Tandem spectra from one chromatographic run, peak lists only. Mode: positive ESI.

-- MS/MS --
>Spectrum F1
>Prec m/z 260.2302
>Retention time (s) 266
82.047; 16% / 93.068; 15% / 106.086; 100% / 113.057; 22% / 131.093; 19% / 134.997; 17% / 145.022; 17% / 155.138; 16% / 162.099; 16% / 185.046; 20%
199.168; 49% / 200.169; 16% / 220.067; 16% / 227.113; 20% / 241.772; 18% / 242.209; 42% / 243.109; 18% / 243.187; 18% / 252.154; 16% / 258.243; 22%

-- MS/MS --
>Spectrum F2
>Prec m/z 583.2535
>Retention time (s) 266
102.068; 39% / 131.081; 56% / 133.065; 35% / 133.087; 45% / 143.085; 48% / 155.098; 31% / 199.124; 32% / 221.136; 53% / 232.122; 33% / 262.126; 32%
267.160; 36% / 278.090; 31% / 282.177; 39% / 301.207; 31% / 302.267; 33% / 345.208; 33% / 375.454; 32% / 394.454; 31% / 523.214; 44% / 530.102; 33%
567.185; 33% / 581.337; 100%

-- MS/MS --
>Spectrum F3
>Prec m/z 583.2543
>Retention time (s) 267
105.070; 52% / 133.083; 56% / 141.070; 56% / 144.075; 60% / 145.096; 48% / 146.094; 48% / 163.084; 73% / 189.130; 50% / 213.112; 52% / 221.142; 100%
229.112; 60% / 231.052; 54% / 261.111; 50% / 267.101; 50% / 343.669; 52% / 365.229; 52% / 422.899; 50% / 497.291; 52% / 537.230; 58% / 572.853; 52%
580.348; 83% / 581.354; 62%

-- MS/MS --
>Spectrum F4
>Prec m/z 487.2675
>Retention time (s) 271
95.050; 10% / 125.092; 12% / 163.151; 10% / 183.066; 10% / 187.109; 11% / 217.036; 10% / 227.128; 36% / 229.139; 10% / 236.053; 10% / 238.052; 10%
245.136; 16% / 261.110; 15% / 262.109; 12% / 277.216; 10% / 299.149; 37% / 318.146; 10% / 320.178; 12% / 365.206; 15% / 417.137; 10% / 452.253; 10%
469.243; 100% / 470.244; 32%

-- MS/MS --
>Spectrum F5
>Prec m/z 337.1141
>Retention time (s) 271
121.063; 40% / 149.099; 58% / 160.982; 40% / 162.902; 50% / 193.082; 48% / 195.061; 40% / 211.079; 42% / 223.062; 40% / 227.106; 52% / 246.126; 50%
293.112; 50% / 301.169; 54% / 301.210; 42% / 317.211; 44% / 335.189; 100%

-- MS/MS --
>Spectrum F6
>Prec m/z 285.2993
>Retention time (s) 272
91.054; 2% / 98.073; 2% / 105.071; 3% / 125.106; 3% / 135.117; 2% / 158.102; 2% / 161.133; 2% / 168.105; 3% / 169.083; 2% / 177.100; 2%
198.087; 3% / 207.163; 2% / 209.151; 3% / 221.195; 2% / 240.233; 100% / 241.236; 17% / 243.103; 3% / 243.235; 2% / 248.241; 2% / 251.299; 2%
267.129; 2% / 277.110; 2%

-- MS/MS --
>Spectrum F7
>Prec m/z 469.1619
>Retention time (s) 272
108.090; 59% / 119.089; 97% / 133.095; 59% / 139.112; 62% / 149.028; 97% / 159.113; 68% / 191.060; 62% / 227.038; 68% / 244.065; 81% / 261.110; 81%
267.101; 59% / 273.113; 78% / 293.204; 65% / 295.113; 62% / 301.162; 59% / 307.687; 62% / 322.127; 62% / 325.114; 62% / 385.651; 62% / 397.180; 97%
466.243; 100% / 467.291; 73%

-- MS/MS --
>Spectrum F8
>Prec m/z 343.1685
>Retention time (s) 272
105.033; 45% / 106.037; 9% / 125.019; 7% / 137.100; 8% / 143.089; 7% / 149.060; 9% / 157.071; 10% / 163.076; 100% / 164.077; 32% / 168.082; 8%
177.090; 11% / 201.079; 7% / 238.221; 7% / 240.235; 59% / 241.231; 26% / 261.181; 8% / 270.066; 7% / 291.185; 8% / 304.081; 8% / 311.192; 10%
333.114; 9% / 341.296; 9%

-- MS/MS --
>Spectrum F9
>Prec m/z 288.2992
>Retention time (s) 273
113.058; 23% / 120.929; 19% / 125.046; 20% / 127.111; 22% / 145.117; 21% / 157.096; 35% / 174.057; 19% / 179.106; 18% / 181.059; 21% / 187.115; 20%
197.065; 18% / 197.157; 19% / 202.126; 23% / 235.183; 19% / 237.099; 21% / 240.222; 18% / 241.236; 87% / 242.245; 18% / 249.117; 22% / 251.142; 18%
285.299; 20% / 286.294; 100%

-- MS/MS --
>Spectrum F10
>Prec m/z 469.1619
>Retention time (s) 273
93.101; 47% / 97.064; 42% / 143.067; 44% / 185.140; 49% / 211.137; 42% / 215.146; 44% / 216.097; 51% / 219.101; 39% / 233.078; 75% / 240.244; 46%
256.008; 44% / 256.043; 39% / 257.138; 44% / 258.933; 42% / 261.111; 100% / 310.676; 47% / 332.186; 40% / 365.178; 40% / 466.253; 49% / 467.209; 44%
467.262; 54% / 467.304; 46%

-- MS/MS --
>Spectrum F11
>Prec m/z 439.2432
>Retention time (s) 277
131.084; 51% / 139.114; 59% / 159.121; 56% / 160.010; 51% / 177.068; 54% / 210.121; 61% / 221.950; 54% / 233.077; 56% / 245.083; 71% / 278.130; 51%
317.116; 59% / 351.080; 54% / 355.123; 51% / 395.996; 61% / 398.224; 63% / 403.198; 59% / 420.311; 54% / 420.360; 51% / 433.191; 68% / 436.769; 54%
437.207; 85% / 437.251; 100%

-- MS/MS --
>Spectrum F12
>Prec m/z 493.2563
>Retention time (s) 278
95.087; 85% / 109.101; 67% / 137.063; 64% / 139.077; 70% / 165.095; 70% / 189.133; 64% / 193.099; 67% / 201.116; 64% / 211.141; 64% / 220.170; 70%
227.164; 82% / 262.136; 70% / 269.145; 67% / 273.146; 64% / 275.180; 64% / 285.218; 70% / 303.208; 67% / 419.244; 73% / 432.256; 67% / 455.010; 67%
490.343; 70% / 491.273; 100%

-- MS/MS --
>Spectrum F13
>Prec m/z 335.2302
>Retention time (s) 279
106.037; 66% / 119.084; 83% / 124.928; 69% / 134.102; 90% / 138.049; 86% / 149.060; 79% / 151.050; 72% / 199.000; 83% / 223.166; 86% / 227.133; 72%
238.257; 76% / 254.115; 83% / 255.061; 66% / 268.982; 79% / 277.202; 79% / 289.149; 69% / 299.168; 79% / 319.222; 69% / 331.258; 86% / 333.165; 100%
333.203; 90% / 333.313; 69%

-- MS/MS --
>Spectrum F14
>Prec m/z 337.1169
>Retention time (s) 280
129.089; 24% / 155.108; 24% / 158.930; 26% / 165.097; 26% / 171.098; 24% / 219.139; 24% / 237.077; 25% / 239.127; 29% / 241.151; 26% / 243.087; 31%
247.922; 29% / 257.263; 25% / 262.117; 37% / 275.200; 24% / 291.185; 24% / 300.124; 27% / 303.187; 29% / 313.152; 30% / 318.182; 24% / 333.713; 24%
335.182; 100% / 335.221; 65%

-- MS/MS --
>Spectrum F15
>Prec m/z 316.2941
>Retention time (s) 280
93.062; 6% / 105.033; 10% / 105.071; 6% / 106.031; 6% / 111.079; 7% / 149.059; 100% / 150.062; 13% / 155.106; 6% / 161.095; 6% / 176.083; 6%
189.115; 5% / 214.218; 6% / 229.019; 6% / 250.244; 5% / 253.026; 10% / 260.230; 5% / 263.238; 6% / 280.263; 22% / 281.210; 7% / 281.242; 5%
291.198; 5% / 293.166; 6%

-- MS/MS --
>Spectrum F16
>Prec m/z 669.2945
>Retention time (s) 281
147.081; 67% / 155.101; 67% / 157.085; 62% / 187.115; 67% / 194.106; 62% / 227.147; 92% / 313.103; 67% / 329.170; 100% / 353.192; 82% / 369.170; 100%
429.213; 62% / 431.227; 72% / 467.190; 79% / 479.218; 62% / 556.665; 62% / 572.501; 62% / 592.994; 62% / 606.579; 62% / 610.267; 74% / 635.411; 64%
651.405; 62% / 666.356; 72%

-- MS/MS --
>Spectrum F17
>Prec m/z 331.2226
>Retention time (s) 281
105.034; 28% / 105.071; 14% / 106.037; 8% / 125.099; 10% / 139.108; 11% / 149.060; 100% / 150.062; 21% / 171.101; 29% / 174.984; 7% / 197.001; 9%
209.056; 7% / 235.046; 8% / 236.099; 7% / 277.184; 7% / 277.212; 10% / 279.063; 7% / 283.126; 7% / 289.136; 7% / 289.220; 7% / 295.236; 7%
306.144; 8% / 321.118; 7%

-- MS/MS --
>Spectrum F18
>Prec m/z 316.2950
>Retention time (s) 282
94.062; 2% / 105.034; 5% / 107.072; 3% / 149.059; 24% / 150.062; 3% / 187.101; 2% / 197.190; 8% / 214.213; 3% / 248.235; 3% / 249.239; 2%
250.253; 18% / 251.255; 4% / 262.254; 3% / 263.235; 6% / 278.249; 7% / 279.253; 2% / 280.263; 100% / 281.199; 2% / 281.267; 19% / 283.270; 2%
298.273; 10% / 299.275; 3%

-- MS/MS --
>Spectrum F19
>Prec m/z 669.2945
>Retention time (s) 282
105.073; 45% / 109.063; 28% / 143.084; 27% / 147.079; 29% / 160.093; 26% / 163.070; 28% / 169.101; 100% / 179.143; 26% / 186.107; 27% / 201.124; 26%
209.134; 40% / 316.285; 69% / 348.188; 27% / 353.069; 26% / 373.073; 31% / 377.190; 26% / 386.143; 28% / 444.304; 28% / 500.306; 28% / 609.249; 29%
613.508; 30% / 667.303; 27%

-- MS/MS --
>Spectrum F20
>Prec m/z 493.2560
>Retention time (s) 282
91.056; 100% / 105.069; 73% / 125.090; 83% / 147.119; 80% / 161.060; 73% / 175.108; 77% / 175.142; 70% / 194.123; 70% / 209.156; 73% / 219.109; 87%
235.110; 73% / 269.171; 77% / 277.189; 73% / 291.161; 73% / 295.192; 80% / 317.208; 73% / 318.675; 80% / 337.099; 73% / 347.182; 87% / 396.285; 77%
405.232; 77% / 478.248; 77%

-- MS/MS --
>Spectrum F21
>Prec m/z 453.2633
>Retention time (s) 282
93.070; 57% / 105.073; 55% / 117.004; 55% / 121.102; 59% / 125.970; 48% / 141.112; 55% / 145.065; 50% / 201.118; 55% / 205.134; 52% / 227.131; 64%
241.191; 50% / 251.180; 50% / 275.114; 50% / 279.162; 59% / 281.179; 70% / 292.177; 52% / 310.116; 61% / 322.192; 57% / 435.868; 55% / 450.289; 50%
451.224; 66% / 451.271; 100%

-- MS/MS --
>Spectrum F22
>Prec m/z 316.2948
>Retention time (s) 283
95.085; 3% / 105.032; 5% / 106.036; 2% / 106.064; 2% / 123.120; 2% / 149.060; 33% / 150.063; 3% / 197.189; 3% / 214.222; 2% / 235.242; 2%
237.215; 2% / 248.235; 2% / 250.252; 16% / 251.254; 3% / 263.236; 3% / 268.263; 2% / 278.246; 4% / 280.264; 100% / 281.266; 13% / 282.270; 2%
298.275; 11% / 299.273; 5%

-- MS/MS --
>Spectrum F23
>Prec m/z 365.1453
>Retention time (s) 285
101.026; 55% / 124.043; 57% / 181.054; 50% / 208.103; 50% / 227.077; 68% / 243.097; 57% / 244.102; 100% / 251.069; 50% / 265.119; 52% / 267.162; 50%
270.128; 55% / 281.226; 48% / 284.308; 48% / 329.245; 50% / 344.181; 52% / 348.217; 68% / 349.242; 57% / 350.298; 50% / 355.107; 57% / 363.176; 80%
363.222; 59% / 363.251; 61%

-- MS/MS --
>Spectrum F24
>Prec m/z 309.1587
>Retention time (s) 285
107.049; 32% / 119.047; 29% / 133.065; 77% / 137.058; 44% / 147.041; 26% / 149.093; 23% / 152.063; 21% / 161.059; 47% / 162.064; 39% / 163.076; 28%
165.068; 24% / 171.080; 38% / 179.075; 34% / 185.096; 32% / 187.075; 23% / 235.073; 100% / 249.132; 29% / 256.105; 32% / 259.113; 32% / 267.100; 26%
277.124; 39% / 307.194; 22%

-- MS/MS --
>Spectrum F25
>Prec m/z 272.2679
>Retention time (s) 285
104.073; 16% / 111.120; 9% / 113.062; 9% / 121.098; 15% / 125.094; 9% / 132.990; 8% / 149.014; 9% / 162.897; 8% / 192.147; 9% / 208.100; 8%
209.189; 8% / 217.194; 9% / 220.102; 11% / 224.240; 16% / 236.229; 10% / 237.184; 15% / 252.201; 8% / 253.146; 8% / 254.247; 100% / 255.253; 15%
257.174; 15% / 270.190; 8%

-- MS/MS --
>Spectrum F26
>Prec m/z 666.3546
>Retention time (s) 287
111.043; 16% / 129.068; 10% / 133.086; 14% / 149.113; 12% / 155.071; 94% / 173.082; 13% / 187.115; 11% / 227.074; 11% / 285.097; 10% / 353.231; 10%
383.226; 11% / 399.231; 10% / 407.213; 11% / 467.230; 11% / 475.253; 11% / 527.241; 14% / 628.351; 16% / 629.363; 12% / 646.354; 14% / 647.357; 11%
649.304; 100% / 650.306; 27%

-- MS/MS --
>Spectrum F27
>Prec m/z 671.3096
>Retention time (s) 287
134.109; 11% / 155.107; 11% / 161.101; 12% / 195.082; 11% / 209.134; 11% / 240.124; 12% / 268.262; 12% / 297.180; 14% / 343.158; 13% / 357.175; 21%
360.182; 14% / 453.070; 13% / 552.863; 12% / 579.865; 11% / 593.028; 14% / 650.314; 12% / 651.385; 11% / 652.324; 12% / 663.881; 12% / 667.344; 16%
668.327; 21% / 669.273; 100%

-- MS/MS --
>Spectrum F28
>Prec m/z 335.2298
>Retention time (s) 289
105.033; 38% / 149.061; 67% / 150.062; 100% / 167.103; 42% / 178.996; 50% / 191.140; 38% / 196.117; 42% / 216.068; 48% / 251.056; 38% / 263.080; 40%
268.154; 43% / 273.119; 38% / 275.167; 40% / 277.133; 40% / 277.838; 38% / 289.237; 55% / 291.935; 38% / 298.274; 58% / 317.205; 50% / 319.218; 40%
333.159; 43% / 333.203; 47%

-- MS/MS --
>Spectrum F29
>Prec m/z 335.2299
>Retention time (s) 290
105.034; 42% / 109.103; 32% / 121.098; 32% / 125.104; 45% / 130.080; 34% / 132.092; 32% / 133.104; 42% / 140.112; 34% / 149.059; 77% / 150.062; 100%
151.118; 36% / 158.001; 34% / 189.119; 45% / 245.206; 40% / 257.240; 39% / 288.041; 37% / 296.142; 36% / 298.269; 40% / 316.283; 63% / 317.151; 36%
333.169; 37% / 333.203; 52%

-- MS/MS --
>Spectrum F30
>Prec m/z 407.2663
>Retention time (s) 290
94.046; 19% / 111.041; 19% / 111.079; 18% / 121.041; 59% / 121.102; 21% / 122.042; 19% / 123.042; 19% / 128.989; 19% / 132.928; 19% / 135.082; 17%
149.062; 17% / 227.241; 19% / 244.090; 17% / 273.165; 19% / 295.225; 18% / 349.197; 19% / 361.770; 19% / 367.106; 19% / 384.734; 19% / 389.242; 100%
390.250; 18% / 405.218; 42%

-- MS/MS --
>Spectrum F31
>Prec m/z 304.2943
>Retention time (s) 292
121.101; 13% / 124.997; 10% / 165.095; 10% / 178.059; 12% / 222.116; 11% / 225.226; 10% / 227.095; 10% / 238.250; 10% / 255.010; 10% / 256.264; 16%
267.097; 10% / 267.162; 14% / 267.197; 15% / 268.266; 26% / 269.243; 11% / 269.265; 14% / 272.233; 10% / 278.203; 10% / 285.275; 12% / 286.272; 100%
287.278; 15% / 289.139; 11%

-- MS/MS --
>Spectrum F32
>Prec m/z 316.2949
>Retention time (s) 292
95.087; 9% / 98.104; 9% / 105.033; 55% / 106.037; 16% / 109.099; 8% / 133.061; 8% / 149.060; 100% / 150.062; 32% / 155.107; 15% / 183.111; 11%
193.080; 10% / 195.038; 8% / 214.085; 9% / 223.136; 9% / 239.114; 8% / 255.096; 8% / 280.265; 20% / 297.207; 9% / 298.274; 23% / 301.086; 8%
301.176; 9% / 305.129; 9%

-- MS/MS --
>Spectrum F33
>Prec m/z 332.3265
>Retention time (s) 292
105.035; 27% / 105.077; 8% / 119.908; 8% / 120.912; 12% / 131.084; 7% / 149.058; 100% / 149.981; 8% / 150.066; 10% / 163.060; 7% / 169.122; 7%
176.983; 8% / 178.986; 8% / 187.131; 10% / 196.178; 7% / 197.009; 7% / 217.195; 8% / 223.077; 7% / 253.194; 7% / 294.283; 8% / 295.294; 8%
315.216; 17% / 326.093; 8%

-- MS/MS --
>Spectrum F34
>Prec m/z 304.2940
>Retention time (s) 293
93.070; 56% / 122.081; 100% / 144.106; 54% / 145.122; 49% / 149.057; 51% / 153.092; 49% / 163.113; 66% / 175.061; 61% / 180.888; 51% / 191.106; 49%
194.089; 66% / 213.100; 66% / 214.111; 61% / 239.179; 59% / 243.106; 61% / 248.123; 59% / 256.259; 51% / 267.221; 49% / 268.262; 93% / 286.290; 66%
298.185; 63% / 302.171; 51%

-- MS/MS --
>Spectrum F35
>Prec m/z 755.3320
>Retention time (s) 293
115.054; 64% / 119.086; 66% / 137.081; 57% / 139.076; 61% / 185.097; 57% / 195.115; 91% / 253.160; 100% / 373.223; 64% / 383.059; 59% / 425.856; 61%
440.771; 66% / 443.233; 61% / 455.204; 59% / 466.293; 59% / 492.307; 57% / 521.299; 59% / 539.758; 64% / 615.312; 80% / 675.633; 59% / 723.063; 59%
751.375; 64% / 753.442; 59%

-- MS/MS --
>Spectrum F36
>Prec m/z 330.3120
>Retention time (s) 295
95.083; 7% / 98.980; 8% / 105.034; 36% / 109.105; 14% / 115.038; 7% / 117.024; 8% / 118.925; 12% / 119.052; 9% / 121.926; 8% / 122.923; 8%
138.938; 8% / 149.060; 100% / 178.984; 9% / 194.995; 7% / 204.107; 8% / 209.117; 8% / 217.186; 8% / 253.060; 8% / 265.219; 10% / 279.231; 13%
294.266; 11% / 313.205; 8%

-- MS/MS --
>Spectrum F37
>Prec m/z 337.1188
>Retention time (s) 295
105.036; 27% / 124.921; 23% / 127.037; 28% / 143.051; 29% / 150.064; 23% / 163.078; 27% / 171.119; 27% / 185.097; 26% / 211.059; 24% / 211.091; 61%
215.070; 24% / 237.108; 24% / 240.972; 26% / 253.014; 28% / 262.152; 26% / 265.867; 28% / 290.222; 41% / 303.149; 38% / 308.211; 24% / 321.162; 27%
335.183; 34% / 335.219; 100%

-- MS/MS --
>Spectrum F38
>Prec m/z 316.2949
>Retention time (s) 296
105.033; 35% / 121.101; 7% / 125.096; 8% / 137.134; 9% / 149.060; 100% / 149.136; 6% / 150.064; 13% / 171.101; 18% / 183.090; 6% / 189.112; 10%
245.225; 9% / 250.249; 10% / 254.248; 19% / 257.135; 6% / 263.235; 12% / 266.117; 7% / 268.262; 6% / 280.263; 77% / 281.262; 18% / 298.274; 89%
299.276; 41% / 314.152; 7%

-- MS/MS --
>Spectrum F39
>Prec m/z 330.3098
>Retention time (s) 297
105.033; 16% / 118.922; 9% / 125.097; 6% / 127.111; 5% / 137.095; 5% / 149.059; 100% / 149.101; 6% / 150.063; 12% / 178.986; 7% / 211.205; 7%
228.230; 6% / 232.053; 7% / 264.269; 15% / 289.143; 7% / 292.263; 6% / 293.217; 12% / 294.279; 77% / 295.230; 7% / 295.282; 20% / 312.290; 18%
313.293; 6% / 319.101; 6%

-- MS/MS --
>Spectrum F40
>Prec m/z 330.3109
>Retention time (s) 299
105.033; 42% / 106.038; 20% / 113.110; 9% / 118.910; 11% / 122.925; 16% / 143.082; 13% / 149.060; 100% / 163.112; 10% / 169.083; 9% / 171.101; 13%
175.040; 9% / 214.080; 9% / 215.121; 10% / 249.217; 9% / 259.205; 9% / 264.267; 16% / 275.196; 9% / 280.243; 9% / 293.228; 9% / 294.276; 67%
295.283; 13% / 313.293; 9%

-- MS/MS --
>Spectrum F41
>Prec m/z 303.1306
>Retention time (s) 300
91.057; 32% / 97.102; 29% / 102.066; 31% / 105.030; 29% / 107.086; 32% / 127.008; 32% / 137.128; 28% / 153.136; 31% / 157.093; 29% / 163.078; 36%
164.036; 36% / 167.106; 35% / 181.082; 29% / 193.201; 32% / 197.235; 31% / 251.198; 35% / 260.211; 29% / 261.024; 33% / 273.123; 31% / 280.133; 32%
283.140; 31% / 301.143; 100%

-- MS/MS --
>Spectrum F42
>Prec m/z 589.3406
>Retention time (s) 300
125.098; 20% / 139.074; 14% / 157.085; 13% / 213.111; 31% / 214.116; 12% / 227.127; 87% / 228.138; 22% / 229.132; 12% / 383.205; 66% / 384.209; 15%
397.221; 59% / 398.224; 14% / 401.216; 88% / 402.223; 71% / 415.233; 100% / 416.241; 17% / 535.300; 17% / 553.305; 79% / 554.302; 38% / 571.312; 59%
572.312; 31% / 587.358; 15%

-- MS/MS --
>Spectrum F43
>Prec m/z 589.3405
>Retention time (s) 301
107.085; 7% / 125.096; 11% / 153.091; 6% / 157.091; 6% / 213.111; 24% / 214.114; 11% / 227.128; 48% / 228.133; 15% / 245.137; 10% / 383.204; 28%
384.212; 10% / 397.224; 21% / 401.219; 100% / 402.222; 17% / 415.233; 38% / 416.236; 11% / 535.298; 13% / 553.299; 55% / 554.306; 16% / 571.311; 62%
572.316; 30% / 573.318; 6%

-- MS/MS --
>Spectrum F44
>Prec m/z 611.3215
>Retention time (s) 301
148.054; 31% / 171.110; 32% / 187.107; 31% / 205.154; 32% / 207.060; 35% / 211.091; 34% / 227.125; 47% / 229.149; 30% / 291.205; 30% / 321.161; 32%
365.134; 53% / 416.237; 44% / 426.123; 34% / 490.919; 32% / 507.788; 38% / 520.342; 32% / 539.343; 31% / 572.615; 35% / 573.339; 38% / 595.360; 40%
608.322; 47% / 609.328; 100%

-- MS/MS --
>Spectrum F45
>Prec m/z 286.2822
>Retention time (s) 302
95.087; 3% / 102.060; 3% / 106.086; 3% / 112.037; 3% / 127.115; 3% / 174.948; 3% / 179.180; 3% / 197.051; 3% / 197.192; 7% / 224.016; 3%
231.052; 3% / 235.214; 3% / 238.254; 13% / 239.254; 4% / 250.252; 14% / 255.128; 3% / 262.138; 4% / 265.129; 3% / 268.264; 100% / 269.140; 4%
269.266; 21% / 270.270; 4%

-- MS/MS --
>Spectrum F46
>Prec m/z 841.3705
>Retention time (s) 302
105.067; 60% / 107.086; 55% / 127.072; 64% / 129.069; 100% / 175.111; 55% / 176.141; 55% / 183.182; 71% / 193.102; 64% / 221.140; 64% / 279.172; 93%
288.039; 60% / 361.203; 55% / 483.200; 57% / 499.680; 57% / 508.729; 60% / 513.296; 57% / 517.353; 60% / 569.105; 57% / 602.257; 62% / 679.583; 55%
684.318; 60% / 839.349; 71%

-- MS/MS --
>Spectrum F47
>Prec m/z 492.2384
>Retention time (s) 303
105.033; 39% / 106.036; 8% / 117.091; 24% / 149.060; 100% / 150.066; 11% / 191.101; 9% / 193.086; 42% / 194.056; 8% / 265.108; 7% / 291.087; 7%
340.151; 8% / 341.101; 29% / 342.104; 8% / 349.655; 8% / 356.668; 7% / 398.191; 7% / 453.290; 7% / 459.277; 8% / 461.288; 7% / 489.315; 10%
489.352; 10% / 490.376; 8%

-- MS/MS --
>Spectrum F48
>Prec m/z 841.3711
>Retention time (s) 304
117.072; 61% / 119.083; 44% / 133.065; 67% / 141.093; 53% / 145.100; 51% / 193.098; 47% / 195.116; 100% / 219.109; 54% / 258.109; 44% / 279.170; 98%
288.180; 44% / 339.204; 44% / 344.193; 47% / 421.199; 44% / 481.216; 100% / 499.235; 49% / 601.266; 53% / 643.806; 49% / 661.277; 54% / 700.322; 79%
838.399; 53% / 839.331; 63%

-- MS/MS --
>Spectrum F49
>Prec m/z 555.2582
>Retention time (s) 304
117.072; 100% / 131.083; 43% / 133.100; 69% / 145.103; 66% / 165.096; 48% / 189.005; 43% / 209.082; 38% / 227.127; 41% / 293.211; 52% / 331.226; 38%
368.167; 41% / 381.166; 41% / 385.269; 38% / 451.514; 43% / 453.231; 43% / 495.236; 43% / 521.345; 50% / 523.329; 47% / 535.318; 40% / 538.309; 40%
553.305; 64% / 553.352; 93%

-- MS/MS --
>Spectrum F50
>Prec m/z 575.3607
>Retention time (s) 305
125.096; 14% / 171.102; 15% / 227.128; 75% / 228.130; 21% / 245.138; 37% / 246.135; 13% / 261.106; 22% / 337.106; 36% / 338.109; 12% / 365.137; 17%
369.228; 51% / 370.230; 12% / 387.238; 100% / 388.240; 17% / 397.221; 11% / 415.232; 73% / 416.236; 18% / 539.321; 33% / 540.322; 14% / 557.333; 69%
558.337; 20% / 573.346; 11%

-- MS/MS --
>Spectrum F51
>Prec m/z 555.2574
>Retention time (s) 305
105.069; 47% / 117.072; 47% / 131.084; 28% / 145.103; 100% / 173.131; 36% / 193.162; 27% / 223.130; 27% / 227.125; 75% / 245.145; 36% / 261.109; 48%
299.157; 37% / 337.107; 33% / 385.229; 30% / 397.223; 31% / 475.244; 38% / 495.222; 36% / 519.329; 32% / 521.352; 34% / 537.337; 42% / 538.339; 32%
539.318; 34% / 553.328; 32%

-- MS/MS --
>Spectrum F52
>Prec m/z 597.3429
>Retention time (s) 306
107.086; 37% / 184.103; 28% / 192.076; 36% / 231.109; 37% / 239.087; 28% / 247.100; 28% / 257.092; 32% / 285.124; 32% / 296.091; 32% / 311.143; 28%
314.205; 28% / 337.158; 28% / 409.224; 29% / 415.243; 45% / 442.142; 33% / 503.344; 31% / 559.346; 45% / 561.395; 29% / 580.355; 41% / 583.314; 43%
594.298; 49% / 595.345; 100%

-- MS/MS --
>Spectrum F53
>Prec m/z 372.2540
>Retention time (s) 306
149.099; 9% / 169.143; 9% / 192.087; 8% / 202.070; 9% / 208.110; 9% / 220.099; 8% / 226.131; 8% / 228.066; 9% / 256.126; 9% / 284.151; 8%
287.168; 8% / 311.235; 8% / 328.178; 11% / 336.198; 8% / 340.180; 26% / 341.185; 13% / 355.066; 9% / 356.209; 100% / 357.210; 26% / 358.214; 10%
364.695; 10% / 370.300; 16%

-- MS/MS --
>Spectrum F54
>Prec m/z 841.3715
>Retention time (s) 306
117.069; 48% / 120.091; 100% / 131.086; 88% / 136.078; 46% / 141.067; 46% / 160.080; 58% / 195.117; 54% / 195.171; 48% / 221.134; 90% / 227.119; 48%
238.168; 71% / 408.959; 52% / 481.296; 54% / 541.250; 56% / 565.264; 48% / 623.700; 58% / 665.589; 58% / 700.305; 71% / 700.368; 62% / 701.326; 75%
781.323; 48% / 837.384; 52%

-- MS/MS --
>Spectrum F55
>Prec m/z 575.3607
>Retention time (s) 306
125.095; 14% / 171.097; 18% / 227.127; 95% / 228.136; 15% / 229.143; 18% / 245.137; 42% / 261.107; 20% / 262.114; 18% / 313.203; 24% / 337.105; 50%
365.134; 17% / 369.227; 68% / 370.223; 19% / 387.237; 100% / 388.239; 31% / 397.220; 17% / 399.240; 29% / 415.231; 44% / 416.235; 20% / 539.322; 80%
557.328; 67% / 558.334; 52%

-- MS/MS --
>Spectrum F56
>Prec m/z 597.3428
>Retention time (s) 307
129.067; 17% / 163.104; 13% / 189.117; 14% / 241.115; 22% / 251.079; 14% / 252.201; 13% / 253.094; 15% / 277.140; 13% / 282.147; 14% / 293.215; 15%
310.172; 15% / 337.102; 21% / 346.124; 19% / 386.694; 16% / 388.252; 15% / 403.912; 15% / 433.261; 15% / 543.369; 14% / 547.287; 15% / 559.305; 14%
565.291; 21% / 595.342; 100%

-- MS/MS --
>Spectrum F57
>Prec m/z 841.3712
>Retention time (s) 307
89.039; 49% / 106.068; 44% / 117.072; 46% / 131.081; 46% / 145.103; 46% / 155.123; 47% / 159.081; 44% / 181.096; 59% / 195.122; 59% / 219.118; 42%
251.186; 47% / 279.170; 100% / 423.226; 46% / 481.213; 58% / 509.280; 44% / 528.798; 46% / 541.254; 49% / 599.037; 49% / 610.655; 58% / 705.444; 47%
839.330; 63% / 839.460; 80%

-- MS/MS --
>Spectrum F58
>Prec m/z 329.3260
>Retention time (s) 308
95.085; 5% / 105.033; 31% / 105.069; 4% / 109.105; 5% / 135.114; 8% / 137.130; 4% / 149.059; 47% / 149.135; 7% / 155.108; 5% / 175.013; 5%
229.088; 5% / 258.192; 5% / 263.206; 4% / 268.264; 100% / 269.267; 17% / 270.263; 8% / 279.232; 10% / 283.153; 7% / 291.134; 4% / 293.207; 8%
295.229; 6% / 311.153; 5%

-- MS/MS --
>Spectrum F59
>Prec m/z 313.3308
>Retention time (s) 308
105.033; 46% / 106.086; 21% / 111.119; 15% / 119.085; 14% / 121.100; 21% / 123.011; 14% / 123.079; 13% / 137.131; 13% / 149.060; 100% / 150.064; 31%
253.257; 13% / 254.008; 13% / 268.264; 55% / 269.259; 22% / 270.266; 23% / 271.258; 13% / 272.154; 16% / 277.212; 18% / 279.230; 14% / 294.282; 25%
295.226; 23% / 296.224; 15%

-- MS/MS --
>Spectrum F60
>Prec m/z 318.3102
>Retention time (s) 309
91.056; 8% / 105.032; 9% / 149.059; 11% / 150.066; 10% / 152.974; 10% / 166.059; 7% / 177.095; 7% / 187.090; 8% / 224.108; 10% / 239.124; 9%
244.211; 8% / 254.290; 8% / 270.131; 8% / 277.140; 10% / 280.230; 8% / 282.280; 60% / 283.282; 29% / 300.289; 79% / 300.741; 8% / 301.138; 8%
301.289; 11% / 316.321; 100%

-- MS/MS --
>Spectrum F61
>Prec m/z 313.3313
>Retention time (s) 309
102.092; 15% / 105.032; 45% / 109.064; 14% / 141.098; 13% / 148.987; 12% / 149.059; 95% / 167.070; 13% / 198.132; 14% / 200.020; 14% / 203.063; 13%
209.076; 13% / 223.145; 12% / 253.181; 17% / 264.271; 12% / 265.210; 15% / 268.262; 100% / 269.267; 23% / 279.235; 19% / 282.150; 12% / 294.278; 27%
295.201; 13% / 295.281; 17%

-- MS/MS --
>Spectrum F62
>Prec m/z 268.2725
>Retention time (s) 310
107.091; 52% / 108.088; 44% / 118.002; 44% / 119.087; 46% / 124.056; 50% / 133.061; 44% / 137.095; 54% / 156.047; 50% / 165.051; 42% / 169.052; 52%
170.049; 58% / 170.067; 44% / 171.046; 54% / 178.055; 44% / 180.052; 48% / 213.161; 44% / 228.090; 56% / 236.083; 54% / 245.094; 100% / 246.094; 54%
249.148; 77% / 254.095; 54%

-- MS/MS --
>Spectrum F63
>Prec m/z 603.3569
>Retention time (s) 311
97.101; 5% / 107.087; 4% / 125.096; 12% / 126.098; 3% / 153.093; 8% / 171.102; 5% / 227.127; 35% / 228.132; 5% / 261.107; 3% / 365.135; 9%
379.216; 3% / 397.223; 41% / 398.223; 12% / 415.232; 100% / 416.236; 22% / 417.236; 6% / 549.305; 10% / 567.315; 34% / 568.320; 10% / 569.321; 4%
585.326; 33% / 586.330; 12%

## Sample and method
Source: Homo sapiens
Mass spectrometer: maXis
This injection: material: skin swab
Project: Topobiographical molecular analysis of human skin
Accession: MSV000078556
